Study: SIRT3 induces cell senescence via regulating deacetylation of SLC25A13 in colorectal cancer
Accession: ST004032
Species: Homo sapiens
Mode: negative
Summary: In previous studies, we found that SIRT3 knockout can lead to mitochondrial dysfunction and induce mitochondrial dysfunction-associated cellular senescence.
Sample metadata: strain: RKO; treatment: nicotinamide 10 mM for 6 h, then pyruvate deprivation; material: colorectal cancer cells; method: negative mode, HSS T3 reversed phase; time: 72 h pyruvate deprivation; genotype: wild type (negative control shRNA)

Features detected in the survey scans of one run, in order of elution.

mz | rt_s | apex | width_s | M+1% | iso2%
172.0961 | 90 | 2.2e5 | 14 | - | -
401.9956 | 90 | 2.0e5 | 6 | - | -
206.9372 | 91 | 2.7e5 | 8 | - | -
276.9694 | 91 | 2.6e5 | 15 | - | -
282.9566 | 91 | 2.4e5 | 14 | - | -
192.0320 | 91 | 2.0e5 | 7 | - | -
149.0226 | 91 | 1.6e5 | 15 | - | -
269.0243 | 92 | 1.1e6 | 18 | 10 | -
267.9431 | 92 | 4.3e5 | 11 | - | -
147.9845 | 92 | 3.0e5 | 11 | - | -
135.0294 | 92 | 2.9e5 | 19 | - | -
89.0401 | 92 | 1.6e5 | 15 | - | -
159.8582 | 93 | 9.0e5 | 17 | - | -
290.9664 | 93 | 8.5e5 | 32 | - | -
239.9114 | 93 | 4.1e5 | 18 | - | -
225.9136 | 93 | 4.0e5 | 20 | - | -
189.0323 | 93 | 3.9e5 | 9 | - | -
313.0506 | 93 | 3.7e5 | 13 | - | -
156.9737 | 93 | 3.4e5 | 20 | - | -
214.8956 | 93 | 2.5e5 | 6 | - | -
688.0092 | 93 | 2.5e5 | 5 | - | -
609.0800 | 93 | 2.4e5 | 6 | - | -
326.9826 | 93 | 2.4e5 | 9 | - | -
161.8553 | 93 | 2.1e5 | 8 | - | -
289.9251 | 93 | 2.1e5 | 7 | - | -
226.0472 | 93 | 2.0e5 | 7 | - | -
325.9015 | 93 | 1.7e5 | 10 | - | -
121.0276 | 94 | 1.6e6 | 59 | - | -
328.0788 | 94 | 6.3e5 | 10 | - | -
159.0644 | 94 | 5.6e5 | 38 | - | -
208.9722 | 94 | 3.4e5 | 13 | - | -
143.0331 | 94 | 3.3e5 | 30 | - | -
239.0760 | 94 | 3.0e5 | 6 | - | -
134.8632 | 94 | 3.0e5 | 9 | - | -
180.9191 | 94 | 2.8e5 | 13 | - | -
180.9156 | 94 | 2.6e5 | 7 | - | -
90.0287 | 94 | 2.4e5 | 9 | - | -
117.0174 | 95 | 1.8e6 | 65 | - | -
101.0225 | 95 | 1.7e6 | 10 | - | -
202.0397 | 95 | 1.2e6 | 19 | 19 | -
91.0018 | 95 | 1.1e6 | 31 | - | -
178.9186 | 95 | 9.4e5 | 20 | - | -
179.0543 | 95 | 9.4e5 | 14 | - | -
96.8357 | 95 | 4.4e5 | 7 | - | -
343.9796 | 95 | 4.2e5 | 6 | - | -
229.0469 | 95 | 3.4e5 | 6 | - | -
127.8683 | 95 | 2.8e5 | 19 | - | -
358.0895 | 95 | 2.8e5 | 6 | - | -
305.9288 | 95 | 2.5e5 | 6 | - | -
272.0887 | 95 | 2.2e5 | 17 | - | -
364.0805 | 95 | 2.2e5 | 5 | - | -
481.9301 | 95 | 2.0e5 | 6 | - | -
367.9406 | 95 | 1.9e5 | 16 | - | -
126.9962 | 95 | 1.9e5 | 12 | - | -
129.0174 | 96 | 1.1e6 | 15 | - | -
217.8819 | 96 | 5.5e5 | 15 | - | -
322.1127 | 96 | 4.1e5 | 6 | - | -
158.0134 | 96 | 3.7e5 | 22 | - | -
172.0598 | 96 | 3.5e5 | 7 | - | -
696.0404 | 96 | 3.4e5 | 9 | - | -
337.0116 | 96 | 3.1e5 | 6 | - | -
275.0874 | 96 | 1.8e5 | 5 | - | -
89.0127 | 96 | 1.7e5 | 17 | - | -
223.9166 | 97 | 9.2e5 | 21 | - | -
215.0083 | 97 | 4.3e5 | 21 | - | -
256.9950 | 97 | 4.0e5 | 9 | - | -
173.0550 | 97 | 3.9e5 | 7 | - | -
278.9797 | 97 | 2.7e5 | 15 | - | -
234.9131 | 97 | 2.6e5 | 7 | - | -
229.0815 | 97 | 2.1e5 | 5 | - | -
218.9808 | 97 | 2.0e5 | 8 | - | -
411.9667 | 97 | 1.9e5 | 13 | - | -
217.0104 | 98 | 5.6e5 | 18 | - | -
224.9978 | 98 | 5.6e5 | 17 | - | -
203.0658 | 98 | 5.3e5 | 8 | - | -
381.0169 | 98 | 2.2e5 | 10 | - | -
306.9344 | 98 | 2.2e5 | 8 | - | -
148.0418 | 98 | 2.1e6 | 8 | - | -
88.9949 | 98 | 1.9e6 | 12 | - | -
158.0440 | 98 | 1.6e6 | 9 | - | -
131.0331 | 98 | 9.6e5 | 75 | - | -
142.0491 | 98 | 8.5e5 | 56 | - | -
299.9537 | 98 | 2.8e5 | 12 | - | -
269.0867 | 98 | 2.7e5 | 5 | - | -
174.0002 | 99 | 9.9e5 | 23 | - | -
227.9716 | 99 | 7.6e5 | 14 | - | -
301.9346 | 99 | 6.7e5 | 18 | - | -
303.9317 | 99 | 6.3e5 | 29 | - | -
232.9742 | 99 | 5.4e5 | 17 | - | -
267.9551 | 99 | 4.2e5 | 16 | - | -
234.9744 | 99 | 4.0e5 | 10 | - | -
332.1085 | 99 | 3.8e5 | 13 | - | -
327.9582 | 99 | 3.8e5 | 11 | - | -
224.0774 | 99 | 2.9e5 | 5 | - | -
203.0126 | 99 | 2.5e5 | 4 | - | -
290.0869 | 99 | 2.5e5 | 25 | - | -
149.9811 | 99 | 2.4e5 | 17 | - | -
221.9959 | 99 | 2.3e5 | 5 | - | -
143.0695 | 99 | 2.1e5 | 13 | - | -
112.0150 | 99 | 1.7e5 | 18 | - | -
280.9800 | 99 | 1.7e5 | 10 | - | -
396.9476 | 99 | 1.6e5 | 14 | - | -
187.1071 | 100 | 7.5e5 | 12 | - | -
96.8353 | 100 | 5.5e5 | 5 | - | -
263.0073 | 100 | 4.1e5 | 12 | - | -
363.9348 | 100 | 2.9e5 | 9 | - | -
322.0101 | 100 | 2.7e5 | 8 | - | -
170.0221 | 100 | 2.7e5 | 10 | - | -
780.1050 | 100 | 2.6e5 | 12 | - | -
235.0184 | 100 | 2.3e5 | 8 | - | -
243.9667 | 101 | 1.7e6 | 10 | - | -
310.8810 | 101 | 1.1e6 | 17 | - | -
265.9582 | 101 | 7.6e5 | 12 | - | -
355.0743 | 101 | 3.6e5 | 11 | - | -
374.0678 | 101 | 3.2e5 | 7 | - | -
146.0229 | 101 | 2.5e5 | 12 | - | -
140.0810 | 101 | 2.4e5 | 7 | - | -
248.1126 | 101 | 2.4e5 | 17 | - | -
88.9958 | 102 | 2.0e6 | 13 | - | -
89.0490 | 102 | 1.3e6 | 20 | - | -
330.0418 | 102 | 1.1e6 | 11 | - | -
184.0711 | 102 | 9.1e5 | 8 | - | -
213.0362 | 102 | 6.6e5 | 10 | - | -
286.0157 | 102 | 6.5e5 | 13 | - | -
320.0129 | 102 | 5.8e5 | 11 | - | -
229.9708 | 102 | 4.2e5 | 15 | - | -
306.0483 | 102 | 4.0e5 | 13 | - | -
277.9836 | 102 | 3.1e5 | 10 | - | -
435.0404 | 102 | 3.0e5 | 11 | - | -
337.9986 | 102 | 2.8e5 | 7 | - | -
262.0545 | 103 | 1.7e6 | 9 | 6 | -
201.0497 | 103 | 1.2e6 | 9 | - | -
248.0177 | 103 | 8.9e5 | 10 | - | -
233.9454 | 103 | 8.8e5 | 26 | - | -
779.1023 | 103 | 8.3e5 | 13 | - | -
335.1082 | 103 | 8.0e5 | 11 | - | -
326.9622 | 103 | 7.9e5 | 14 | - | -
147.0280 | 103 | 6.9e5 | 13 | - | -
209.9962 | 103 | 6.3e5 | 11 | - | -
188.9475 | 103 | 5.3e5 | 20 | - | -
229.9510 | 103 | 5.0e5 | 22 | - | -
107.0344 | 103 | 4.8e5 | 10 | - | -
328.9601 | 103 | 4.7e5 | 9 | - | -
279.0834 | 103 | 4.4e5 | 9 | - | -
269.9998 | 103 | 4.3e5 | 10 | - | -
99.9239 | 103 | 4.1e5 | 13 | - | -
312.8781 | 103 | 3.8e5 | 13 | - | -
165.0274 | 103 | 3.8e5 | 7 | - | -
301.0900 | 103 | 3.6e5 | 6 | - | -
291.1186 | 103 | 3.5e5 | 15 | - | -
175.0230 | 103 | 3.2e5 | 4 | - | -
323.0718 | 103 | 2.8e5 | 8 | - | -
311.9638 | 103 | 2.7e5 | 7 | - | -
305.9762 | 103 | 2.6e5 | 9 | - | -
164.0196 | 103 | 2.3e5 | 7 | - | -
512.0180 | 103 | 2.2e5 | 9 | - | -
207.9991 | 104 | 1.6e6 | 13 | - | -
308.8840 | 104 | 1.1e6 | 16 | - | -
151.0373 | 104 | 1.1e6 | 11 | - | -
275.9869 | 104 | 7.6e5 | 13 | - | -
243.9760 | 104 | 5.7e5 | 9 | - | -
283.9440 | 104 | 4.2e5 | 11 | - | -
245.9731 | 104 | 3.7e5 | 7 | - | -
172.9840 | 104 | 2.3e5 | 7 | - | -
89.0258 | 105 | 1.9e6 | 11 | - | -
336.9910 | 105 | 1.3e6 | 12 | - | -
362.0493 | 105 | 1.0e6 | 11 | - | -
166.0353 | 105 | 5.6e5 | 9 | - | -
149.0324 | 105 | 5.5e5 | 13 | - | -
134.8927 | 105 | 3.5e5 | 14 | - | -
112.0150 | 105 | 3.1e5 | 6 | - | -
275.9126 | 105 | 3.1e5 | 7 | - | -
276.0510 | 105 | 2.2e5 | 19 | - | -
202.0705 | 105 | 2.2e5 | 18 | - | -
94.0280 | 105 | 1.9e5 | 5 | - | -
406.9764 | 105 | 1.7e5 | 9 | - | -
218.0280 | 106 | 1.5e6 | 11 | - | -
116.9266 | 106 | 1.4e6 | 51 | - | -
196.0460 | 106 | 1.4e6 | 10 | - | -
273.9154 | 106 | 3.5e5 | 13 | - | -
299.0917 | 106 | 3.0e5 | 7 | - | -
290.9856 | 106 | 3.0e5 | 10 | - | -
283.0770 | 106 | 2.7e5 | 16 | - | -
159.9634 | 106 | 1.9e5 | 9 | - | -
136.8897 | 106 | 1.7e5 | 7 | - | -
152.0445 | 106 | 1.6e5 | 16 | - | -
223.9222 | 106 | 1.6e5 | 7 | - | -
130.0490 | 107 | 7.2e5 | 78 | - | -
146.9948 | 107 | 5.7e5 | 15 | - | -
242.0769 | 107 | 5.3e5 | 11 | - | -
278.0537 | 107 | 5.2e5 | 10 | - | -
413.0221 | 107 | 2.8e5 | 6 | - | -
165.0209 | 107 | 2.5e5 | 13 | - | -
442.0156 | 107 | 2.0e5 | 6 | - | -
388.9890 | 107 | 2.0e5 | 9 | - | -
390.1140 | 107 | 1.9e5 | 11 | - | -
285.9420 | 107 | 1.8e5 | 10 | - | -
272.9074 | 107 | 1.8e5 | 10 | - | -
164.0368 | 108 | 1.6e6 | 38 | - | -
173.0186 | 108 | 1.2e6 | 13 | - | -
176.0547 | 108 | 6.0e5 | 12 | - | -
260.0562 | 108 | 5.2e5 | 10 | - | -
111.0221 | 108 | 3.7e5 | 9 | - | -
293.9730 | 108 | 3.7e5 | 10 | - | -
302.0985 | 108 | 3.3e5 | 18 | - | -
288.0826 | 108 | 3.2e5 | 6 | - | -
148.9919 | 108 | 2.7e5 | 8 | - | -
145.0236 | 108 | 2.4e5 | 9 | - | -
110.9801 | 108 | 2.2e5 | 10 | - | -
295.9725 | 108 | 1.8e5 | 8 | - | -
129.0286 | 108 | 1.5e5 | 9 | - | -
146.9641 | 109 | 2.0e6 | 20 | - | -
281.0533 | 109 | 1.9e6 | 17 | 13 | 35
216.0297 | 109 | 1.5e6 | 8 | 5 | -
308.0722 | 109 | 1.2e6 | 9 | 15 | -
391.0144 | 109 | 1.1e6 | 16 | - | -
143.0079 | 109 | 8.6e5 | 13 | - | -
84.9493 | 109 | 3.2e5 | 22 | - | -
94.9789 | 109 | 2.6e5 | 7 | - | -
174.0390 | 109 | 2.4e5 | 21 | - | -
232.0247 | 109 | 2.3e5 | 6 | - | -
402.9672 | 109 | 2.0e5 | 9 | - | -
284.0169 | 109 | 1.9e5 | 5 | - | -
126.0052 | 109 | 1.9e5 | 10 | - | -
430.0401 | 109 | 1.8e5 | 15 | - | -
127.0130 | 110 | 2.0e6 | 42 | - | -
122.0228 | 110 | 1.2e6 | 70 | - | -
129.0174 | 110 | 1.1e6 | 38 | - | -
306.0566 | 110 | 1.1e6 | 15 | - | -
135.0294 | 110 | 1.0e6 | 4 | - | -
380.9856 | 110 | 1.0e6 | 18 | 13 | 42
312.0937 | 110 | 9.7e5 | 4 | - | -
187.0707 | 110 | 4.9e5 | 14 | - | -
124.0385 | 110 | 4.9e5 | 67 | - | -
125.0225 | 110 | 4.5e5 | 4 | - | -
112.0151 | 110 | 4.0e5 | 8 | - | -
206.0006 | 110 | 3.6e5 | 6 | - | -
424.0746 | 110 | 3.5e5 | 9 | - | -
203.0656 | 110 | 3.1e5 | 5 | - | -
289.0665 | 110 | 3.0e5 | 27 | - | -
138.0542 | 110 | 2.7e5 | 5 | - | -
292.9649 | 110 | 2.6e5 | 7 | - | -
154.0491 | 110 | 2.2e5 | 6 | - | -
112.0497 | 110 | 2.1e5 | 6 | - | -
152.0334 | 110 | 2.0e5 | 32 | - | -
338.9705 | 110 | 2.0e5 | 6 | - | -
135.0487 | 110 | 1.9e5 | 9 | - | -
112.0385 | 110 | 1.8e5 | 13 | - | -
163.0383 | 110 | 1.8e5 | 4 | - | -
206.0654 | 110 | 1.7e5 | 13 | - | -
188.0911 | 110 | 1.5e5 | 7 | - | -
102.9549 | 111 | 1.2e6 | 5 | - | -
129.0367 | 111 | 1.0e6 | 11 | - | -
132.8659 | 111 | 6.8e5 | 8 | - | -
187.8593 | 111 | 6.7e5 | 12 | - | -
189.8564 | 111 | 4.8e5 | 11 | - | -
134.8633 | 111 | 3.2e5 | 9 | - | -
442.9861 | 111 | 3.2e5 | 12 | - | -
345.0089 | 111 | 3.1e5 | 14 | - | -
647.0613 | 111 | 3.0e5 | 8 | - | -
412.9963 | 111 | 1.7e5 | 20 | - | -
244.0581 | 111 | 1.7e5 | 20 | - | -
421.0043 | 112 | 6.3e5 | 22 | - | -
287.0524 | 112 | 4.1e5 | 16 | - | -
179.0056 | 112 | 2.3e5 | 7 | - | -
297.9521 | 112 | 1.7e5 | 6 | - | -
408.0043 | 113 | 3.2e5 | 17 | - | -
346.1242 | 113 | 2.7e5 | 12 | - | -
427.0234 | 113 | 1.9e5 | 13 | - | -
200.0549 | 113 | 1.7e5 | 15 | - | -
392.0180 | 113 | 1.6e5 | 10 | - | -
245.0765 | 114 | 1.4e6 | 13 | 10 | -
291.0822 | 114 | 1.4e6 | 13 | 14 | -
193.8139 | 114 | 8.3e5 | 28 | - | -
360.0509 | 114 | 6.1e5 | 20 | - | -
164.9552 | 114 | 5.5e5 | 50 | - | -
249.8646 | 114 | 2.7e5 | 14 | - | -
567.0959 | 114 | 2.6e5 | 12 | - | -
251.8616 | 114 | 2.5e5 | 10 | - | -
98.9540 | 114 | 2.1e5 | 48 | - | -
125.8712 | 114 | 1.9e5 | 23 | - | -
474.0512 | 114 | 1.8e5 | 11 | - | -
343.0534 | 114 | 1.8e5 | 7 | - | -
374.1189 | 114 | 1.7e5 | 7 | - | -
102.9549 | 115 | 1.0e6 | 16 | - | -
204.0861 | 115 | 4.7e5 | 23 | - | -
204.0320 | 115 | 1.8e5 | 10 | - | -
128.0283 | 115 | 1.7e5 | 6 | - | -
240.0476 | 116 | 5.0e5 | 25 | - | -
333.0568 | 116 | 3.4e5 | 19 | - | -
180.8979 | 116 | 2.8e5 | 32 | - | -
110.0228 | 116 | 2.0e5 | 26 | - | -
277.1028 | 116 | 1.7e5 | 14 | - | -
209.0651 | 116 | 1.7e5 | 19 | - | -
153.0287 | 117 | 1.0e6 | 18 | - | -
311.0484 | 117 | 8.6e5 | 13 | - | -
166.0491 | 117 | 6.5e5 | 18 | - | -
341.0375 | 117 | 5.1e5 | 20 | - | -
394.0849 | 117 | 1.8e5 | 5 | - | -
117.9268 | 117 | 1.5e5 | 14 | - | -
363.0199 | 117 | 1.5e5 | 11 | - | -
134.0453 | 117 | 1.7e6 | 6 | - | -
201.8004 | 117 | 1.5e6 | 29 | - | -
301.0195 | 117 | 6.5e5 | 16 | - | -
279.0377 | 117 | 2.4e5 | 16 | - | -
83.0232 | 117 | 2.1e5 | 40 | - | -
328.0384 | 117 | 2.0e5 | 14 | - | -
303.0166 | 117 | 1.9e5 | 14 | - | -
203.7975 | 117 | 1.6e5 | 23 | - | -
387.9831 | 118 | 1.7e5 | 10 | - | -
426.0205 | 119 | 1.2e6 | 40 | - | -
362.8739 | 119 | 1.6e5 | 39 | - | -
613.1369 | 120 | 1.6e6 | 11 | 22 | -
89.0188 | 122 | 3.9e5 | 8 | - | -
312.0475 | 122 | 2.8e5 | 35 | - | -
328.0570 | 123 | 9.7e5 | 12 | - | -
147.0280 | 123 | 7.7e5 | 15 | - | -
180.9713 | 123 | 2.7e5 | 28 | - | -
286.8803 | 123 | 1.8e5 | 9 | - | -
128.0382 | 123 | 1.8e5 | 8 | - | -
101.0225 | 124 | 1.8e6 | 21 | - | -
129.0367 | 124 | 1.6e6 | 27 | - | -
96.8353 | 124 | 3.1e5 | 3 | - | -
407.8935 | 124 | 2.0e5 | 23 | - | -
359.1669 | 124 | 1.6e5 | 6 | - | -
121.0276 | 125 | 1.6e6 | 15 | - | -
198.8068 | 125 | 4.3e5 | 28 | - | -
199.8977 | 125 | 2.5e5 | 35 | - | -
338.0650 | 125 | 2.4e5 | 18 | - | -
713.0308 | 125 | 2.2e5 | 21 | - | -
134.0453 | 126 | 1.6e6 | 10 | - | -
192.9272 | 126 | 3.7e5 | 36 | - | -
241.8907 | 126 | 3.3e5 | 37 | - | -
196.8097 | 126 | 3.2e5 | 28 | - | -
221.9013 | 126 | 2.6e5 | 35 | - | -
179.8400 | 126 | 2.5e5 | 41 | - | -
177.8430 | 126 | 2.4e5 | 30 | - | -
225.8958 | 127 | 9.3e5 | 47 | - | -
261.0715 | 127 | 5.6e5 | 14 | - | -
99.0068 | 127 | 5.1e5 | 76 | - | -
123.9445 | 127 | 2.9e5 | 38 | - | -
90.9316 | 127 | 1.8e5 | 19 | - | -
127.0130 | 128 | 1.7e6 | 38 | - | -
131.0331 | 128 | 9.5e5 | 51 | - | -
209.8322 | 128 | 7.7e5 | 23 | - | -
439.0944 | 128 | 4.0e5 | 13 | - | -
299.9176 | 128 | 1.5e5 | 26 | - | -
117.0174 | 129 | 1.7e6 | 17 | - | -
336.0589 | 129 | 2.2e5 | 13 | - | -
303.9122 | 129 | 1.7e5 | 18 | - | -
197.9007 | 130 | 7.2e5 | 40 | - | -
96.8358 | 130 | 3.1e5 | 3 | - | -
360.0699 | 131 | 2.5e5 | 13 | - | -
219.8610 | 131 | 1.8e5 | 17 | - | -
215.8669 | 132 | 1.3e6 | 37 | - | -
217.8640 | 132 | 8.3e5 | 32 | - | -
187.8718 | 132 | 3.9e5 | 29 | - | -
189.8689 | 132 | 2.6e5 | 23 | - | -
194.9226 | 132 | 1.7e5 | 20 | - | -
236.9282 | 132 | 1.7e5 | 10 | - | -
173.1166 | 132 | 1.6e5 | 16 | - | -
134.0453 | 133 | 1.6e6 | 8 | - | -
630.0577 | 133 | 3.6e5 | 93 | - | -
696.0406 | 133 | 3.6e5 | 45 | - | -
404.1293 | 133 | 3.4e5 | 9 | - | -
352.8522 | 133 | 1.6e5 | 14 | - | -
283.9013 | 133 | 1.5e5 | 28 | - | -
183.0758 | 133 | 1.5e5 | 14 | - | -
444.0312 | 134 | 2.9e5 | 15 | - | -
305.0977 | 134 | 1.6e5 | 19 | - | -
96.8356 | 135 | 3.2e5 | 4 | - | -
203.8427 | 137 | 1.7e5 | 22 | - | -
136.0267 | 138 | 1.2e6 | 7 | - | -
414.0415 | 138 | 5.8e5 | 15 | - | -
404.0125 | 138 | 3.6e5 | 16 | - | -
444.9706 | 138 | 2.0e5 | 9 | - | -
436.0491 | 138 | 1.9e5 | 16 | - | -
116.9266 | 139 | 1.1e6 | 23 | - | -
130.0490 | 139 | 7.4e5 | 30 | - | -
105.0174 | 139 | 5.6e5 | 34 | - | -
257.0419 | 139 | 3.4e5 | 41 | - | -
393.9445 | 139 | 2.0e5 | 20 | - | -
162.8916 | 139 | 2.0e5 | 20 | - | -
431.0316 | 139 | 1.9e5 | 18 | - | -
409.0498 | 139 | 1.5e5 | 9 | - | -
117.0174 | 140 | 1.7e6 | 19 | - | -
192.9881 | 140 | 6.6e5 | 29 | - | -
135.0233 | 140 | 4.9e5 | 11 | - | -
227.8929 | 140 | 3.5e5 | 46 | - | -
260.9760 | 141 | 3.8e5 | 26 | - | -
289.9354 | 141 | 2.2e5 | 12 | - | -
121.0275 | 142 | 1.5e6 | 14 | - | -
257.8179 | 142 | 3.4e5 | 49 | - | -
129.9739 | 143 | 4.6e5 | 50 | - | -
695.9661 | 143 | 2.5e5 | 12 | - | -
178.9759 | 143 | 2.0e5 | 5 | - | -
271.0049 | 144 | 8.1e5 | 29 | - | -
89.0195 | 144 | 2.9e5 | 24 | - | -
707.9968 | 144 | 1.6e5 | 31 | - | -
133.0487 | 145 | 4.1e5 | 26 | - | -
